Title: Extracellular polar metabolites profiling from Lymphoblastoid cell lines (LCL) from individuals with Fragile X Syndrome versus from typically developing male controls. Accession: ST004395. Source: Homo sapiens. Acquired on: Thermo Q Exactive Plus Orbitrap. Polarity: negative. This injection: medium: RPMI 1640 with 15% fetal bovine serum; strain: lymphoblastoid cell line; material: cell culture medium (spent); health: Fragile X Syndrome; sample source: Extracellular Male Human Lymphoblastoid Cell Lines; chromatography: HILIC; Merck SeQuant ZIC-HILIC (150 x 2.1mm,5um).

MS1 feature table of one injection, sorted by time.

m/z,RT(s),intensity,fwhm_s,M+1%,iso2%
400.055,271,4.7e4,21,-,-
240.085,272,6.0e4,20,-,-
88.039,273,2.5e5,34,-,-
215.049,273,1.1e5,17,-,-
570.213,273,9.6e4,20,39,-
449.033,273,9.2e4,26,-,-
478.982,273,8.6e4,24,25,-
76.778,273,6.5e4,20,-,-
230.132,273,6.1e4,24,-,-
118.926,273,4.4e4,6,-,-
135.944,273,4.3e4,6,-,-
475.982,273,5.9e4,26,-,-
374.088,273,4.9e4,37,-,-
703.212,274,4.5e5,23,42,-
351.102,274,4.0e5,25,-,-
84.950,274,1.9e5,14,-,-
307.094,274,1.7e5,27,-,-
437.214,274,1.2e5,19,-,-
329.094,274,8.8e4,39,-,-
96.976,274,8.1e4,33,-,-
725.194,274,7.0e4,16,-,-
255.114,274,6.5e4,43,-,-
194.045,274,5.4e4,9,-,-
414.098,274,5.2e4,27,-,-
344.025,275,8.5e4,27,-,-
288.109,275,4.9e4,17,-,-
243.081,276,2.5e5,21,-,-
146.081,276,1.3e5,21,-,-
437.060,276,7.3e4,14,-,-
218.114,276,4.8e4,9,-,-
435.064,276,1.6e5,13,-,-
76.969,277,4.4e5,7,-,-
220.107,277,9.3e4,11,-,-
526.223,277,1.0e5,16,-,-
677.294,277,4.9e4,26,52,-
94.003,279,3.9e5,4,-,-
137.071,279,3.4e5,32,-,-
76.003,279,3.1e5,6,-,-
135.066,279,2.6e5,6,-,-
104.024,279,1.9e5,6,-,-
143.035,279,1.8e5,6,-,-
179.057,279,1.6e5,6,-,-
94.040,279,1.6e5,4,-,-
230.104,279,1.6e5,4,-,-
203.057,279,1.4e5,6,-,-
265.075,279,1.3e5,21,-,-
176.057,279,1.3e5,6,-,-
97.003,279,1.3e5,4,-,-
257.116,279,1.1e5,5,-,-
100.003,279,1.1e5,27,-,-
149.054,279,1.1e5,6,-,-
79.029,279,1.1e5,6,-,-
119.035,279,1.0e5,4,-,-
220.084,279,9.8e4,3,-,-
244.084,279,9.3e4,27,-,-
219.088,279,9.3e4,6,-,-
139.014,279,8.9e4,145,-,-
232.084,279,8.7e4,4,-,-
93.044,279,8.1e4,13,-,-
192.048,279,8.0e4,34,-,-
167.057,279,7.7e4,13,-,-
319.598,279,7.6e4,29,-,-
208.062,279,7.3e4,21,-,-
153.066,279,6.8e4,13,-,-
476.981,279,6.8e4,26,-,-
238.084,279,6.5e4,5,-,-
227.068,279,6.1e4,14,-,-
271.095,279,5.7e4,4,-,-
234.099,279,5.7e4,4,-,-
97.057,279,4.9e4,13,-,-
321.081,279,4.7e4,19,-,-
238.073,279,4.7e4,7,-,-
294.111,279,4.6e4,14,-,-
221.068,279,4.4e4,4,-,-
296.100,279,5.4e4,29,-,-
477.983,279,4.3e4,26,-,-
167.020,280,1.4e5,19,-,-
151.006,280,9.7e4,44,-,-
472.983,280,5.8e4,24,-,-
113.023,280,4.9e4,11,-,-
518.128,280,1.5e5,11,23,-
453.024,280,8.3e4,24,-,-
281.099,281,3.5e5,26,-,-
307.127,281,1.2e5,22,-,-
247.072,281,8.5e4,23,-,-
192.066,283,8.9e4,31,-,-
99.924,283,7.8e4,135,-,-
76.003,284,2.4e5,9,-,-
615.232,284,1.7e5,15,30,-
233.093,284,1.3e5,29,-,-
323.107,284,1.1e5,30,-,-
305.097,284,1.1e5,30,12,-
687.202,284,9.5e4,43,40,-
163.039,284,8.7e4,19,-,-
187.073,284,8.5e4,7,-,-
197.075,284,7.5e4,20,-,-
116.034,284,7.5e4,7,-,-
109.003,284,6.8e4,6,-,-
231.100,284,6.6e4,15,-,-
174.041,284,6.4e4,7,-,-
152.082,284,6.3e4,7,-,-
261.106,284,6.1e4,30,-,-
370.108,284,5.4e4,14,-,-
231.088,284,5.3e4,4,-,-
141.020,284,5.1e4,7,-,-
158.126,284,5.0e4,11,-,-
351.076,284,4.8e4,63,-,-
202.073,286,3.6e5,24,-,-
212.094,286,2.6e5,10,-,-
117.020,286,2.3e5,9,-,-
196.062,286,2.3e5,29,-,-
203.093,286,2.1e5,9,-,-
188.057,286,2.0e5,9,-,-
94.003,286,2.0e5,9,-,-
160.062,286,1.9e5,9,-,-
169.061,286,1.9e5,20,-,-
162.078,286,1.8e5,24,-,-
199.073,286,1.6e5,9,-,-
199.062,286,1.5e5,9,-,-
168.013,286,1.4e5,16,-,-
205.073,286,1.4e5,17,-,-
188.093,286,1.2e5,9,-,-
115.029,286,1.2e5,21,-,-
187.098,286,1.1e5,49,-,-
94.040,286,1.0e5,7,-,-
180.077,286,1.0e5,21,-,-
117.045,286,1.0e5,9,-,-
119.043,286,9.5e4,7,-,-
137.046,286,9.3e4,20,-,-
164.057,286,8.9e4,24,-,-
119.035,286,8.8e4,9,-,-
154.061,286,8.7e4,16,-,-
215.093,286,7.7e4,7,-,-
189.041,286,7.6e4,7,-,-
149.082,286,7.6e4,23,-,-
220.084,286,7.6e4,6,-,-
178.073,286,7.4e4,7,-,-
84.019,286,7.2e4,6,-,-
164.065,286,7.2e4,6,-,-
215.105,286,7.2e4,6,-,-
190.061,286,7.1e4,13,-,-
197.057,286,6.7e4,7,-,-
122.024,286,6.5e4,13,-,-
123.066,286,6.3e4,7,-,-
97.003,286,6.2e4,7,-,-
131.060,286,5.9e4,16,-,-
146.046,286,5.9e4,7,-,-
192.088,286,5.3e4,6,-,-
214.109,286,5.1e4,7,-,-
216.052,286,5.0e4,6,-,-
113.047,286,4.9e4,10,-,-
342.097,287,3.2e5,60,11,-
130.050,287,1.4e5,27,-,-
176.071,287,1.3e5,42,-,-
162.055,287,9.2e4,43,-,-
114.055,287,7.5e4,66,-,-
207.088,287,7.1e4,10,-,-
136.998,287,6.7e4,19,-,-
141.029,287,5.7e4,6,-,-
142.050,289,3.4e5,10,-,-
113.054,289,1.9e5,14,-,-
217.073,289,7.7e4,23,-,-
103.998,289,5.6e4,24,-,-
164.115,289,5.4e4,10,-,-
176.065,289,5.1e4,7,-,-
196.028,290,1.7e5,16,-,-
135.044,290,1.2e5,24,-,-
211.976,290,8.1e4,11,-,-
226.035,290,5.4e4,17,-,-
607.224,290,5.6e4,26,-,-
136.891,291,1.1e5,70,-,-
250.995,291,5.2e4,7,-,-
134.894,293,3.5e5,65,-,-
222.078,293,6.7e4,7,-,-
72.008,293,4.9e4,9,-,-
113.023,293,4.5e4,6,-,-
184.062,294,3.0e5,24,-,-
201.078,294,2.2e5,24,-,-
117.020,294,1.8e5,10,-,-
193.072,294,1.1e5,10,-,-
108.032,294,9.4e4,20,-,-
144.019,294,9.1e4,24,-,-
212.057,294,8.5e4,4,-,-
197.083,294,7.9e4,16,-,-
146.046,294,7.1e4,6,-,-
220.083,294,6.8e4,4,-,-
219.088,294,6.5e4,7,-,-
279.084,294,6.4e4,10,-,-
294.111,294,6.2e4,14,-,-
189.089,294,5.9e4,6,-,-
108.044,294,5.8e4,19,-,-
141.029,294,5.8e4,11,-,-
192.077,294,5.7e4,10,-,-
126.055,294,5.7e4,24,-,-
259.095,294,5.1e4,4,-,-
176.065,294,4.9e4,6,-,-
122.054,294,4.8e4,11,-,-
96.044,294,4.7e4,14,-,-
194.056,294,4.3e4,20,-,-
115.920,296,2.1e5,13,-,-
144.029,296,1.9e5,19,-,-
272.883,296,1.4e5,19,-,-
306.058,296,1.4e5,11,-,-
96.976,296,8.5e4,21,-,-
316.013,296,8.0e4,15,-,-
196.903,296,5.5e4,9,-,-
170.996,296,5.4e4,14,-,-
168.077,296,4.7e4,6,-,-
263.023,296,2.5e5,14,13,4
147.044,297,3.0e5,13,-,-
195.905,297,2.2e5,20,-,-
238.002,297,1.0e5,11,-,-
150.022,297,9.7e4,16,-,-
243.062,297,8.7e4,13,-,-
236.056,297,5.3e4,20,-,-
281.992,297,5.1e4,9,-,-
220.007,297,4.4e4,6,-,-
245.078,299,2.5e5,14,6,-
100.932,299,2.0e5,13,-,-
249.049,299,1.4e5,13,5,-
308.074,299,1.3e5,10,5,-
172.957,299,9.7e4,13,-,-
379.097,299,8.1e4,26,-,-
236.870,299,5.9e4,11,-,-
385.071,299,4.4e4,13,27,-
351.133,299,8.8e4,11,19,-
117.927,300,4.0e5,29,-,-
76.003,300,1.9e5,9,-,-
115.014,300,1.3e5,7,-,-
97.003,300,8.8e4,11,-,-
126.018,300,8.1e4,21,-,-
155.045,300,7.8e4,16,-,-
116.034,300,7.5e4,17,-,-
167.057,300,7.0e4,19,-,-
138.019,300,6.6e4,23,-,-
237.871,300,6.5e4,21,-,-
136.998,300,6.3e4,7,-,-
213.186,300,6.2e4,14,-,-
300.040,300,5.9e4,16,-,-
109.003,300,5.7e4,9,-,-
222.062,300,4.7e4,6,-,-
230.104,301,1.5e5,7,20,-
98.035,301,1.1e5,21,-,-
234.872,301,8.5e4,9,-,-
215.093,301,8.2e4,13,-,-
292.140,301,7.3e4,29,-,-
187.073,301,7.0e4,11,-,-
238.870,301,6.9e4,23,-,-
249.948,301,6.3e4,13,-,-
123.044,301,5.2e4,11,-,-
114.933,303,1.8e5,27,-,-
240.871,303,1.3e5,19,-,-
270.976,303,1.2e5,11,-,-
116.070,303,1.2e5,27,-,-
162.892,303,8.1e4,36,-,-
80.010,303,7.3e4,20,-,-
509.648,303,6.4e4,7,-,-
226.092,303,4.6e4,6,-,-
288.986,303,8.2e4,10,-,-
115.002,304,8.1e4,37,-,-
134.912,304,6.6e4,9,-,-
246.100,304,5.8e4,19,-,-
257.079,304,5.4e4,4,-,-
327.191,304,4.3e4,4,-,-
239.105,306,2.1e5,3,-,-
230.068,306,1.0e5,9,-,-
162.959,306,8.1e4,14,-,-
253.121,306,7.2e4,10,-,-
265.084,306,6.4e4,4,-,-
241.121,306,6.1e4,9,-,-
271.095,306,6.0e4,10,-,-
239.871,306,5.9e4,6,-,-
279.111,306,5.7e4,4,-,-
235.074,306,5.7e4,10,-,-
250.085,306,5.3e4,9,-,-
263.105,306,5.0e4,7,-,-
257.175,306,4.9e4,4,-,-
305.127,306,4.8e4,4,-,-
258.063,306,4.7e4,4,-,-
245.115,306,4.5e4,4,-,-
321.122,306,4.5e4,4,-,-
189.057,307,2.7e5,16,-,-
231.006,307,5.7e4,4,-,-
90.932,309,1.9e5,33,-,-
127.050,309,9.8e4,7,-,-
228.931,309,9.0e4,4,-,-
222.088,309,8.2e4,4,-,-
239.069,309,6.9e4,4,-,-
89.034,310,3.7e5,6,-,-
269.123,313,8.3e4,4,-,-
255.088,313,7.5e4,4,-,-
226.083,316,2.3e5,13,4,-
243.968,316,2.2e5,16,-,-
226.109,316,1.1e5,4,-,-
245.895,316,3.9e5,17,-,-
171.946,317,3.3e5,16,-,-
272.020,317,1.9e5,7,-,-
221.154,317,1.0e5,4,-,-
319.598,317,1.0e5,4,-,-
248.582,317,9.6e4,4,-,-
115.020,319,4.5e5,11,-,-
97.058,319,3.8e5,16,-,-
247.892,319,1.0e5,4,-,-
238.869,319,9.4e4,4,-,-
210.078,320,4.1e5,7,-,-
228.089,320,3.4e5,5,-,-
190.073,320,3.3e5,14,-,-
227.105,320,2.6e5,4,-,-
222.063,320,1.6e5,4,-,-
252.100,320,1.5e5,7,-,-
253.084,320,1.2e5,6,-,-
509.146,320,1.1e5,4,-,-
339.928,320,1.1e5,4,-,-
228.053,320,1.0e5,4,-,-
201.077,321,2.5e5,19,-,-
200.057,321,1.7e5,9,-,-
242.105,321,1.7e5,6,-,-
232.084,321,1.7e5,4,-,-
257.116,321,1.4e5,6,-,-
269.116,321,1.3e5,4,-,-
226.109,321,1.2e5,4,-,-
230.068,321,1.2e5,4,-,-
294.111,321,1.1e5,4,-,-
270.085,321,1.1e5,4,-,-
249.089,321,1.0e5,4,-,-
380.098,321,9.4e4,4,-,-
270.099,321,9.0e4,4,-,-
279.085,321,8.8e4,4,-,-
310.143,321,8.4e4,4,-,-
238.093,321,7.9e4,4,-,-
297.110,321,7.7e4,4,-,-
171.102,323,1.7e5,17,-,-
73.028,323,1.6e5,11,-,-
290.987,323,9.6e4,4,-,-
248.007,323,8.6e4,13,-,-
198.904,324,1.6e5,7,-,-
254.089,324,7.0e4,4,-,-
276.039,324,6.8e4,10,-,-
261.223,324,6.3e4,4,-,-
239.060,324,5.8e4,4,-,-
256.069,324,5.6e4,4,-,-
282.252,324,5.0e4,4,-,-
293.100,324,4.5e4,4,-,-
255.089,324,4.4e4,4,-,-
685.202,326,4.0e5,18,40,12
94.003,326,3.4e5,7,-,-
162.913,326,2.4e5,10,-,-
317.102,326,1.9e5,8,7,21
89.038,326,1.8e5,4,-,-
123.019,326,1.8e5,9,-,-
135.019,326,1.5e5,9,-,-
191.093,326,1.4e5,9,-,-
159.030,326,1.4e5,9,-,-
90.922,326,8.7e4,7,-,-
220.083,326,6.9e4,6,-,-
222.063,326,6.7e4,11,-,-
244.120,326,5.6e4,10,-,-
279.100,326,5.4e4,4,-,-
291.085,326,5.1e4,6,-,-
224.057,326,5.0e4,4,-,-
336.898,326,4.9e4,4,-,-
309.096,326,4.7e4,4,-,-
279.111,326,4.6e4,4,-,-
269.025,326,4.4e4,4,-,-
396.087,326,1.9e5,9,28,-
149.046,327,4.2e5,10,-,-
333.092,327,3.5e5,16,-,-
117.019,327,3.2e5,6,-,-
134.071,327,2.8e5,9,-,-
97.039,327,2.4e5,61,-,-
165.077,327,1.7e5,14,-,-
174.077,327,1.7e5,9,-,-
113.034,327,1.7e5,9,-,-
204.017,327,1.5e5,11,-,-
132.090,327,1.5e5,7,-,-
199.073,327,1.3e5,9,-,-
137.046,327,1.3e5,9,-,-
319.598,327,1.2e5,11,-,-
115.050,327,1.2e5,6,-,-
179.057,327,1.1e5,7,-,-
79.029,327,1.1e5,7,-,-
148.062,327,9.5e4,9,-,-
272.883,327,9.1e4,13,-,-
153.030,327,8.7e4,6,-,-
311.999,327,8.3e4,9,-,-
231.943,327,6.1e4,11,-,-
141.066,327,6.0e4,7,-,-
160.062,329,2.5e5,14,-,-
138.030,329,2.5e5,9,-,-
166.061,329,2.0e5,6,-,-
132.019,329,1.8e5,7,-,-
196.062,329,1.7e5,14,-,-
229.084,329,1.5e5,3,-,-
151.050,329,1.5e5,9,-,-
178.061,329,1.5e5,9,-,-
136.890,329,1.3e5,11,-,-
115.029,329,1.2e5,10,-,-
218.068,329,9.2e4,6,-,-
131.092,329,8.9e4,6,-,-
157.086,329,8.4e4,11,-,-
